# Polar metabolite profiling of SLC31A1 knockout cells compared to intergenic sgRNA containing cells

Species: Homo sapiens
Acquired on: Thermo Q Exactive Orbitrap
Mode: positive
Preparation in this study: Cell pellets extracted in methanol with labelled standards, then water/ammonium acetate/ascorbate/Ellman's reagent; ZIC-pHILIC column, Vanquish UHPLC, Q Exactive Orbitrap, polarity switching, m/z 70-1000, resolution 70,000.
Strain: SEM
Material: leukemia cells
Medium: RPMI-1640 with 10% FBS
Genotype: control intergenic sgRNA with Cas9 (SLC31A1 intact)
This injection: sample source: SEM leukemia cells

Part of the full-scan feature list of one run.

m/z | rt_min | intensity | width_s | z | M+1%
101.071 | 3.49 | 1.7e6 | 16 | 1 | 5
185.092 | 3.51 | 1.3e7 | 20 | 1 | 8
167.081 | 3.53 | 1.3e6 | 18 | 1 | 7
910.848 | 3.53 | 1.2e6 | 18 | 1 | 36
104.070 | 3.55 | 2.6e6 | 5 | - | -
127.087 | 3.57 | 6.2e6 | 14 | 1 | 6
187.060 | 3.60 | 3.0e6 | 17 | 1 | 8
152.071 | 3.60 | 1.8e6 | 14 | 1 | 8
127.050 | 3.60 | 1.8e6 | 12 | - | -
169.049 | 3.60 | 1.6e6 | 16 | 1 | 9
95.060 | 3.60 | 1.4e6 | 7 | - | -
113.071 | 3.62 | 1.8e7 | 12 | 1 | 5
170.081 | 3.62 | 9.1e6 | 13 | 1 | 8
118.086 | 3.62 | 3.4e6 | 5 | - | -
232.154 | 3.64 | 7.6e6 | 17 | 1 | 12
466.907 | 3.66 | 6.2e6 | 31 | - | -
477.949 | 3.68 | 1.6e7 | 48 | - | -
879.877 | 3.68 | 1.5e6 | 23 | 1 | 86
468.903 | 3.70 | 1.2e6 | 30 | - | -
479.944 | 3.72 | 2.8e6 | 46 | 1 | 18
450.932 | 3.76 | 1.8e7 | 29 | 1 | 16
99.055 | 3.76 | 1.0e7 | 10 | 1 | 4
878.875 | 3.76 | 3.9e6 | 23 | - | -
532.014 | 3.76 | 1.3e6 | 31 | 1 | 24
478.952 | 3.78 | 2.8e6 | 47 | - | -
125.071 | 3.78 | 2.6e6 | 14 | 1 | 8
599.056 | 3.78 | 1.2e6 | 32 | - | -
143.081 | 3.80 | 9.6e6 | 14 | 1 | 7
875.917 | 3.80 | 2.4e6 | 24 | 1 | 33
168.065 | 3.80 | 1.7e6 | 15 | 1 | 8
873.919 | 3.81 | 6.8e6 | 25 | - | -
452.927 | 3.83 | 2.1e6 | 29 | 1 | 20
874.922 | 3.87 | 2.6e6 | 25 | - | -
171.076 | 3.87 | 2.0e6 | 21 | 1 | 10
162.076 | 3.89 | 1.5e6 | 13 | - | -
186.076 | 3.91 | 2.5e6 | 17 | 1 | 9
445.977 | 3.93 | 2.3e8 | 45 | - | -
410.940 | 3.93 | 6.5e6 | 44 | - | -
104.070 | 3.93 | 3.1e6 | 25 | - | -
83.060 | 3.93 | 3.0e6 | 37 | - | -
448.975 | 3.95 | 4.9e6 | 45 | - | -
118.086 | 3.95 | 4.6e6 | 13 | 1 | 6
124.087 | 3.99 | 4.3e6 | 5 | 1 | 8
446.980 | 4.03 | 4.3e7 | 45 | - | -
447.973 | 4.03 | 3.0e7 | 45 | - | -
445.945 | 4.03 | 1.9e6 | 41 | 1 | 16
172.060 | 4.08 | 3.2e6 | 21 | - | -
180.086 | 4.08 | 2.2e6 | 28 | 1 | 7
257.076 | 4.14 | 5.2e6 | 31 | - | -
157.097 | 4.14 | 3.8e6 | 17 | 1 | 9
841.947 | 4.14 | 1.5e6 | 31 | 1 | 38
118.086 | 4.29 | 3.0e6 | 25 | - | -
101.071 | 4.31 | 1.5e6 | 5 | - | -
73.076 | 4.31 | 1.4e6 | 5 | - | -
143.081 | 4.35 | 5.3e7 | 14 | 1 | 0
125.071 | 4.35 | 3.5e6 | 15 | 1 | 6
144.085 | 4.35 | 3.4e6 | 14 | 1 | 3
162.076 | 4.35 | 2.8e6 | 13 | 1 | 6
172.060 | 4.37 | 4.2e6 | 6 | 1 | 10
112.039 | 4.37 | 2.5e6 | 13 | 1 | 6
129.066 | 4.47 | 1.6e6 | 5 | - | -
117.085 | 4.48 | 2.0e6 | 3 | - | -
243.050 | 4.56 | 2.7e6 | 30 | - | -
83.060 | 4.56 | 2.2e6 | 23 | - | -
117.085 | 4.62 | 1.2e7 | 13 | - | -
129.066 | 4.62 | 8.6e6 | 12 | 1 | 5
114.066 | 4.62 | 7.2e6 | 13 | 1 | 5
111.055 | 4.62 | 1.6e6 | 8 | 1 | 6
118.086 | 4.71 | 1.7e6 | 16 | - | -
143.081 | 4.73 | 2.6e6 | 9 | - | -
114.066 | 4.77 | 2.0e6 | 6 | - | -
255.043 | 4.81 | 1.5e6 | 6 | 1 | 11
101.071 | 4.81 | 1.4e6 | 5 | - | -
187.108 | 4.83 | 1.3e6 | 15 | 1 | 10
220.118 | 4.87 | 8.7e6 | 44 | 1 | 10
88.076 | 4.89 | 2.8e6 | 10 | 1 | 5
83.060 | 4.91 | 1.8e6 | 5 | - | -
118.086 | 4.91 | 1.4e6 | 7 | - | -
126.101 | 4.91 | 1.3e6 | 9 | - | -
128.101 | 4.93 | 1.3e6 | 7 | - | -
166.086 | 4.96 | 1.3e7 | 8 | - | -
120.081 | 5.02 | 1.1e7 | 13 | 1 | 9
172.106 | 5.02 | 2.3e6 | 17 | 1 | 4
126.101 | 5.02 | 2.3e6 | 17 | 1 | 3
176.113 | 5.04 | 3.4e7 | 17 | - | -
129.105 | 5.04 | 3.0e7 | 10 | - | -
167.089 | 5.04 | 1.2e6 | 17 | 1 | 6
130.159 | 5.04 | 1.2e6 | 16 | 1 | 13
175.110 | 5.06 | 2.6e6 | 17 | - | -
83.060 | 5.08 | 1.7e6 | 15 | - | -
255.043 | 5.10 | 1.2e6 | 3 | - | -
413.983 | 5.16 | 2.0e6 | 55 | - | -
811.974 | 5.17 | 7.2e6 | 63 | 1 | 31
140.107 | 5.17 | 3.8e6 | 8 | 1 | 9
414.034 | 5.17 | 1.3e6 | 63 | - | -
111.080 | 5.19 | 1.7e6 | 41 | - | -
159.121 | 5.21 | 1.6e6 | 15 | - | -
378.968 | 5.23 | 4.4e6 | 61 | - | -
173.092 | 5.23 | 2.7e6 | 5 | - | -
414.005 | 5.25 | 2.1e8 | 64 | 1 | 17
809.976 | 5.25 | 3.1e7 | 63 | 1 | 36
89.997 | 5.25 | 1.5e6 | 47 | - | -
173.092 | 5.31 | 1.4e7 | 5 | - | -
353.116 | 5.35 | 8.7e6 | 7 | 1 | 18
141.066 | 5.39 | 3.0e6 | 8 | 1 | 7
173.092 | 5.40 | 5.8e7 | 6 | 1 | 8
202.071 | 5.40 | 8.5e6 | 10 | 1 | 9
142.050 | 5.40 | 2.3e6 | 10 | 1 | 5
155.081 | 5.42 | 3.7e6 | 10 | 1 | 9
294.154 | 5.42 | 1.8e6 | 12 | 1 | 15
144.982 | 5.42 | 1.8e6 | 186 | 1 | 5
124.087 | 5.42 | 1.6e6 | 5 | 1 | 11
111.055 | 5.44 | 1.0e7 | 12 | 1 | 6
86.096 | 5.44 | 6.8e6 | 5 | - | -
129.066 | 5.44 | 5.5e6 | 10 | - | -
139.119 | 5.52 | 3.6e7 | 6 | - | -
86.096 | 5.52 | 1.8e7 | 9 | - | -
159.076 | 5.52 | 4.0e6 | 6 | - | -
158.117 | 5.54 | 3.0e7 | 25 | 1 | 9
132.102 | 5.60 | 5.1e7 | 15 | 1 | 0
139.119 | 5.60 | 4.3e7 | 10 | 1 | 0
92.110 | 5.60 | 1.3e7 | 15 | - | -
159.076 | 5.60 | 5.2e6 | 10 | 1 | 7
133.105 | 5.60 | 3.4e6 | 13 | 1 | 3
138.116 | 5.60 | 1.7e6 | 12 | - | -
86.096 | 5.62 | 1.7e7 | 14 | 1 | 6
197.044 | 5.62 | 1.0e7 | 20 | 1 | 11
346.149 | 5.62 | 7.8e6 | 14 | 1 | 17
353.166 | 5.64 | 5.2e6 | 13 | 1 | 12
173.092 | 5.67 | 7.5e6 | 13 | - | -
271.038 | 5.69 | 1.2e6 | 27 | - | -
215.055 | 5.71 | 5.5e7 | 22 | 1 | 10
192.087 | 5.71 | 1.9e7 | 15 | 1 | 7
232.081 | 5.73 | 3.4e6 | 21 | 1 | 10
155.034 | 5.77 | 1.2e6 | 36 | - | -
204.123 | 5.79 | 1.0e7 | 14 | 1 | 10
186.076 | 5.83 | 1.6e6 | 15 | 1 | 9
171.113 | 5.85 | 7.6e6 | 44 | - | -
243.050 | 5.85 | 1.6e6 | 69 | 1 | 13
217.118 | 5.87 | 3.1e6 | 15 | 1 | 10
173.092 | 5.90 | 2.9e6 | 12 | - | -
203.055 | 5.90 | 1.9e6 | 25 | 1 | 9
162.076 | 5.90 | 1.5e6 | 15 | 1 | 7
86.096 | 5.94 | 2.3e7 | 8 | - | -
133.105 | 5.96 | 3.3e6 | 9 | 1 | 8
139.119 | 6.00 | 4.4e7 | 9 | - | -
92.110 | 6.00 | 1.6e7 | 8 | 1 | 0
87.100 | 6.00 | 1.3e6 | 9 | - | -
132.102 | 6.02 | 5.3e7 | 16 | 1 | 7
138.116 | 6.04 | 1.5e6 | 15 | - | -
118.086 | 6.06 | 9.6e7 | 14 | 1 | 0
86.096 | 6.06 | 2.4e7 | 13 | - | -
418.961 | 6.06 | 3.7e6 | 63 | 1 | 16
119.090 | 6.08 | 5.7e6 | 14 | 1 | 2
83.060 | 6.10 | 2.4e6 | 134 | - | -
120.065 | 6.13 | 7.7e6 | 8 | - | -
156.072 | 6.15 | 3.5e6 | 5 | - | -
150.058 | 6.15 | 1.7e6 | 5 | - | -
138.049 | 6.15 | 1.5e6 | 5 | - | -
102.055 | 6.21 | 9.7e6 | 7 | - | -
814.932 | 6.21 | 2.5e6 | 72 | 1 | 36
156.072 | 6.23 | 2.5e7 | 5 | - | -
138.049 | 6.23 | 1.0e7 | 6 | - | -
171.113 | 6.23 | 7.7e6 | 13 | - | -
133.032 | 6.23 | 5.1e6 | 6 | - | -
159.076 | 6.27 | 6.5e6 | 6 | - | -
158.068 | 6.29 | 1.9e6 | 7 | - | -
188.071 | 6.31 | 8.6e6 | 17 | 1 | 13
199.107 | 6.33 | 3.9e6 | 17 | - | -
216.134 | 6.33 | 2.3e6 | 17 | - | -
104.053 | 6.33 | 1.7e6 | 15 | - | -
166.107 | 6.33 | 1.5e6 | 13 | 1 | 6
156.072 | 6.35 | 4.6e7 | 13 | 1 | 0
150.058 | 6.35 | 1.5e7 | 15 | 1 | 6
133.032 | 6.35 | 7.8e6 | 12 | 1 | 6
109.063 | 6.35 | 4.2e6 | 16 | - | -
155.069 | 6.35 | 2.3e6 | 16 | - | -
138.049 | 6.37 | 2.0e7 | 14 | - | -
203.103 | 6.39 | 8.1e6 | 14 | 1 | 9
124.087 | 6.42 | 2.7e6 | 5 | 1 | 7
143.082 | 6.42 | 1.6e6 | 12 | - | -
125.071 | 6.42 | 1.2e6 | 31 | 1 | 8
102.055 | 6.44 | 2.6e7 | 14 | - | -
120.065 | 6.50 | 1.8e7 | 38 | 1 | 4
141.066 | 6.50 | 1.2e7 | 5 | - | -
159.076 | 6.50 | 1.0e7 | 14 | - | -
171.113 | 6.50 | 8.1e6 | 16 | - | -
143.081 | 6.50 | 1.8e6 | 22 | 1 | 8
103.058 | 6.50 | 1.3e6 | 31 | 1 | 9
138.076 | 6.50 | 1.3e6 | 32 | - | -
72.044 | 6.50 | 1.1e6 | 30 | - | -
123.055 | 6.52 | 1.2e6 | 5 | - | -
102.055 | 6.56 | 3.0e7 | 14 | - | -
90.055 | 6.56 | 8.3e6 | 30 | 1 | 4
232.081 | 6.58 | 1.2e6 | 19 | 1 | 11
239.139 | 6.60 | 3.3e6 | 116 | - | -
141.066 | 6.62 | 3.6e7 | 12 | 1 | 6
159.076 | 6.62 | 2.8e7 | 12 | 1 | 7
123.055 | 6.62 | 2.3e6 | 10 | 1 | 8
185.092 | 6.69 | 4.3e6 | 34 | 1 | 9
102.055 | 6.71 | 2.3e7 | 13 | - | -
219.097 | 6.81 | 2.9e6 | 9 | 1 | 8
203.103 | 6.87 | 5.5e6 | 15 | 1 | 10
130.050 | 6.87 | 2.8e6 | 10 | 1 | 5
189.087 | 6.87 | 1.6e6 | 8 | 1 | 9
201.087 | 6.89 | 6.3e6 | 12 | 1 | 9
171.076 | 6.89 | 2.9e6 | 8 | 1 | 8
127.050 | 6.89 | 2.2e6 | 8 | 1 | 6
171.113 | 6.91 | 9.8e6 | 50 | 1 | 9
367.005 | 6.91 | 4.2e6 | 8 | 1 | 15
234.077 | 6.91 | 2.4e6 | 71 | 1 | 8
388.986 | 6.91 | 1.9e6 | 8 | 1 | 17
143.045 | 6.91 | 1.4e6 | 8 | - | -
154.050 | 6.91 | 1.4e6 | 9 | 1 | 7
168.011 | 6.91 | 1.4e6 | 8 | - | -
125.035 | 6.91 | 1.2e6 | 8 | - | -
257.063 | 6.93 | 2.0e6 | 12 | 1 | 11
203.139 | 6.93 | 1.4e6 | 10 | 1 | 11
139.050 | 6.95 | 2.3e7 | 9 | 1 | 6
157.061 | 6.95 | 2.0e7 | 10 | 1 | 7
190.107 | 6.95 | 2.8e6 | 23 | 1 | 9
121.040 | 6.95 | 1.9e6 | 9 | - | -
104.071 | 6.96 | 5.3e6 | 49 | - | -
184.072 | 6.96 | 1.3e6 | 10 | - | -
77.091 | 7.06 | 4.5e6 | 5 | - | -
124.087 | 7.08 | 2.9e6 | 14 | 1 | 7
170.092 | 7.10 | 1.5e7 | 12 | 1 | 8
119.090 | 7.10 | 1.2e6 | 7 | 1 | 9
118.086 | 7.14 | 2.6e7 | 13 | 1 | 6
124.100 | 7.16 | 2.8e7 | 12 | - | -
77.091 | 7.16 | 1.2e7 | 9 | - | -
72.081 | 7.16 | 5.0e6 | 10 | 1 | 5
222.097 | 7.18 | 1.8e6 | 17 | 1 | 11
122.084 | 7.22 | 4.1e6 | 3 | - | -
117.074 | 7.22 | 1.3e6 | 3 | - | -
278.123 | 7.25 | 1.4e6 | 10 | 1 | 12
173.056 | 7.27 | 4.3e6 | 12 | 1 | 8
75.075 | 7.27 | 1.9e6 | 3 | - | -
70.065 | 7.33 | 1.1e7 | 6 | 1 | 8
294.054 | 7.33 | 1.6e6 | 156 | - | -
116.037 | 7.33 | 1.2e6 | 7 | - | -
118.086 | 7.35 | 7.5e6 | 6 | - | -
116.073 | 7.35 | 7.0e6 | 7 | 1 | 8
116.066 | 7.35 | 3.3e6 | 13 | - | -
116.076 | 7.35 | 3.2e6 | 6 | - | -
121.081 | 7.35 | 3.1e6 | 7 | - | -
116.103 | 7.35 | 1.9e6 | 6 | 1 | 6
116.071 | 7.39 | 4.8e8 | 13 | 1 | 0
122.084 | 7.39 | 9.6e7 | 8 | - | -
117.074 | 7.39 | 2.7e7 | 13 | 1 | 2
70.065 | 7.39 | 1.2e7 | 8 | 1 | 7
75.075 | 7.39 | 6.8e6 | 12 | - | -
121.081 | 7.41 | 3.4e6 | 13 | - | -
157.097 | 7.41 | 1.7e6 | 15 | - | -
184.060 | 7.43 | 3.8e6 | 14 | - | -
88.076 | 7.47 | 3.0e6 | 15 | - | -
152.047 | 7.47 | 1.4e6 | 459 | - | -
247.092 | 7.54 | 2.5e6 | 12 | 1 | 12
113.035 | 7.56 | 1.3e6 | 9 | - | -
102.055 | 7.58 | 1.8e6 | 7 | 1 | 6
136.076 | 7.60 | 7.4e6 | 6 | 1 | 10
182.081 | 7.62 | 1.8e7 | 13 | 1 | 11
187.071 | 7.62 | 1.3e7 | 12 | 1 | 7
169.061 | 7.62 | 3.4e6 | 12 | 1 | 8
123.044 | 7.62 | 2.2e6 | 12 | - | -
145.100 | 7.64 | 1.4e7 | 12 | - | -
174.085 | 7.64 | 1.1e7 | 12 | - | -
165.055 | 7.64 | 6.0e6 | 13 | 1 | 10
127.076 | 7.64 | 3.0e6 | 12 | - | -
156.074 | 7.64 | 2.7e6 | 12 | - | -
188.101 | 7.64 | 2.0e6 | 12 | - | -
147.044 | 7.64 | 1.5e6 | 12 | 1 | 8
122.081 | 7.64 | 1.2e6 | 10 | - | -
192.108 | 7.66 | 3.7e7 | 12 | - | -
130.068 | 7.66 | 5.4e6 | 12 | - | -
170.092 | 7.66 | 4.0e6 | 14 | 1 | 8
219.097 | 7.66 | 3.3e6 | 13 | 1 | 10
191.105 | 7.66 | 2.2e6 | 12 | - | -
102.055 | 7.66 | 1.9e6 | 10 | 1 | 6
119.049 | 7.66 | 1.3e6 | 12 | 1 | 11
171.149 | 7.66 | 1.3e6 | 764 | - | -
230.186 | 7.66 | 1.2e6 | 16 | 1 | 16
206.102 | 7.68 | 4.1e6 | 12 | 1 | 9
128.071 | 7.70 | 2.0e6 | 12 | 1 | 7
189.087 | 7.74 | 6.5e7 | 13 | 1 | 8
171.076 | 7.74 | 2.2e7 | 12 | 1 | 8
217.082 | 7.74 | 1.4e7 | 14 | 1 | 9
153.066 | 7.76 | 6.4e6 | 13 | 1 | 7
214.071 | 7.76 | 1.7e6 | 16 | 1 | 11
233.113 | 7.79 | 1.2e6 | 22 | 1 | 11
102.055 | 7.85 | 2.2e6 | 28 | - | -
162.112 | 7.87 | 2.2e7 | 12 | 1 | 7
146.118 | 7.91 | 5.9e6 | 12 | 1 | 7
89.034 | 7.95 | 1.2e6 | 10 | - | -
201.087 | 7.97 | 6.1e6 | 10 | 1 | 8
183.076 | 7.97 | 1.8e6 | 9 | 1 | 8
220.081 | 7.99 | 1.8e6 | 39 | 1 | 11
277.089 | 8.03 | 1.3e6 | 10 | 1 | 9
175.108 | 8.07 | 5.5e6 | 12 | 1 | 7
385.128 | 8.08 | 1.3e6 | 12 | 1 | 18
104.071 | 8.12 | 7.0e6 | 43 | - | -
249.108 | 8.12 | 2.7e6 | 10 | 1 | 11
173.092 | 8.18 | 1.4e6 | 13 | 1 | 8
166.053 | 8.20 | 9.8e6 | 6 | 1 | 5
225.048 | 8.22 | 2.4e6 | 8 | 1 | 9
149.027 | 8.22 | 1.3e6 | 12 | - | -
172.067 | 8.24 | 4.1e6 | 12 | - | -
243.047 | 8.26 | 1.3e6 | 10 | 1 | 8
203.066 | 8.28 | 4.0e7 | 12 | 1 | 8
185.056 | 8.28 | 2.2e7 | 10 | 1 | 7
167.045 | 8.28 | 1.1e7 | 10 | 1 | 12
137.035 | 8.28 | 8.3e6 | 10 | 1 | 6
155.045 | 8.28 | 2.5e6 | 10 | 1 | 7
139.050 | 8.28 | 1.2e6 | 13 | - | -
162.076 | 8.30 | 1.4e6 | 31 | - | -
247.092 | 8.30 | 1.3e6 | 12 | 1 | 10
187.071 | 8.32 | 4.4e6 | 10 | 1 | 8
102.055 | 8.32 | 1.5e6 | 31 | - | -
259.045 | 8.32 | 1.2e6 | 9 | 1 | 14
214.071 | 8.34 | 2.6e7 | 12 | 1 | 10
204.087 | 8.36 | 1.8e6 | 10 | 1 | 9
247.057 | 8.37 | 7.2e6 | 8 | 1 | 7
104.071 | 8.37 | 7.0e6 | 22 | - | -
205.068 | 8.37 | 2.5e6 | 15 | 1 | 8
269.039 | 8.37 | 2.0e6 | 10 | 1 | 7
236.076 | 8.39 | 8.3e6 | 9 | 1 | 9
232.081 | 8.39 | 1.4e6 | 17 | 1 | 9
298.093 | 8.41 | 1.2e6 | 9 | 1 | 9
143.045 | 8.43 | 5.7e6 | 9 | 1 | 6
199.071 | 8.43 | 1.5e6 | 12 | 1 | 9
217.082 | 8.45 | 2.0e7 | 10 | 1 | 9
258.110 | 8.45 | 1.6e6 | 10 | - | -
125.035 | 8.45 | 1.2e6 | 12 | - | -
244.081 | 8.47 | 1.1e8 | 10 | 1 | 11
323.012 | 8.47 | 3.6e6 | 13 | 1 | 7
319.005 | 8.47 | 1.8e6 | 13 | 1 | 10
226.071 | 8.49 | 2.1e6 | 10 | 1 | 12
234.077 | 8.51 | 3.2e6 | 64 | - | -
247.140 | 8.51 | 1.3e6 | 10 | 1 | 11
196.073 | 8.51 | 1.2e6 | 10 | - | -
212.095 | 8.53 | 1.1e8 | 96 | 1 | 7
239.139 | 8.53 | 3.1e6 | 83 | - | -
276.195 | 8.53 | 1.6e6 | 138 | - | -
202.035 | 8.55 | 4.4e6 | 9 | 1 | 8
303.068 | 8.57 | 2.1e6 | 15 | 1 | 12
192.050 | 8.64 | 1.6e7 | 14 | 1 | 7
713.065 | 8.64 | 2.0e6 | 8 | 1 | 13
711.068 | 8.64 | 1.7e6 | 8 | 1 | 11
165.087 | 8.68 | 2.5e6 | 5 | - | -
231.097 | 8.70 | 1.4e6 | 13 | 1 | 9
280.102 | 8.70 | 1.2e6 | 10 | 1 | 12
219.097 | 8.72 | 1.6e7 | 15 | 1 | 9
201.087 | 8.72 | 3.5e6 | 13 | 1 | 9
140.034 | 8.74 | 2.1e6 | 12 | 1 | 7
135.055 | 8.74 | 1.2e6 | 10 | - | -
74.060 | 8.76 | 1.6e6 | 5 | - | -
102.055 | 8.80 | 3.6e6 | 13 | 1 | 5
149.023 | 8.80 | 1.2e6 | 763 | - | -
120.065 | 8.82 | 1.4e7 | 13 | 1 | 4
74.060 | 8.82 | 1.8e6 | 7 | 1 | 5
78.067 | 8.82 | 1.7e6 | 8 | - | -
156.077 | 8.84 | 4.8e7 | 13 | 1 | 6
125.076 | 8.84 | 1.0e7 | 12 | - | -
110.071 | 8.84 | 4.9e6 | 8 | 1 | 7
86.060 | 8.84 | 2.7e6 | 6 | - | -
165.088 | 8.86 | 8.5e7 | 13 | - | -
118.079 | 8.86 | 1.8e7 | 12 | - | -
164.085 | 8.86 | 4.2e6 | 12 | - | -
362.083 | 8.86 | 1.9e6 | 7 | 1 | 11
164.091 | 8.86 | 1.8e6 | 15 | 1 | 12
107.065 | 8.86 | 1.7e6 | 14 | - | -
280.092 | 8.88 | 3.3e6 | 10 | 1 | 10
110.071 | 8.89 | 4.2e6 | 8 | 1 | 8
83.060 | 8.89 | 2.1e6 | 85 | - | -
259.107 | 8.89 | 1.2e6 | 12 | - | -
132.076 | 8.91 | 9.1e7 | 10 | 1 | 5
441.162 | 8.91 | 2.4e7 | 12 | 1 | 21
86.060 | 8.91 | 5.6e6 | 5 | - | -
184.073 | 8.91 | 2.6e6 | 12 | 1 | 6
104.107 | 8.91 | 1.3e6 | 10 | - | -
258.110 | 8.93 | 3.1e8 | 12 | 1 | 9
124.999 | 8.93 | 1.6e6 | 10 | - | -
251.124 | 8.93 | 1.5e6 | 10 | - | -
132.066 | 8.95 | 1.7e8 | 12 | 1 | 5
133.069 | 8.95 | 9.4e6 | 8 | 1 | 3
233.077 | 8.95 | 3.0e6 | 15 | - | -
114.055 | 8.95 | 1.7e6 | 10 | - | -
666.131 | 8.95 | 1.3e6 | 12 | 1 | 21
86.060 | 9.01 | 5.7e6 | 6 | 1 | 4
90.055 | 9.03 | 1.1e7 | 10 | 1 | 3
94.062 | 9.03 | 9.7e6 | 9 | - | -
129.066 | 9.03 | 6.4e6 | 5 | 1 | 5
247.092 | 9.07 | 2.0e6 | 12 | 1 | 12
189.037 | 9.07 | 1.5e6 | 10 | - | -
333.086 | 9.09 | 3.8e7 | 18 | 1 | 12
170.058 | 9.09 | 1.6e7 | 5 | - | -
336.089 | 9.09 | 5.2e6 | 24 | 1 | 9
130.050 | 9.11 | 4.0e6 | 3 | - | -
355.068 | 9.12 | 2.6e6 | 31 | 1 | 14
204.044 | 9.12 | 1.4e6 | 32 | - | -
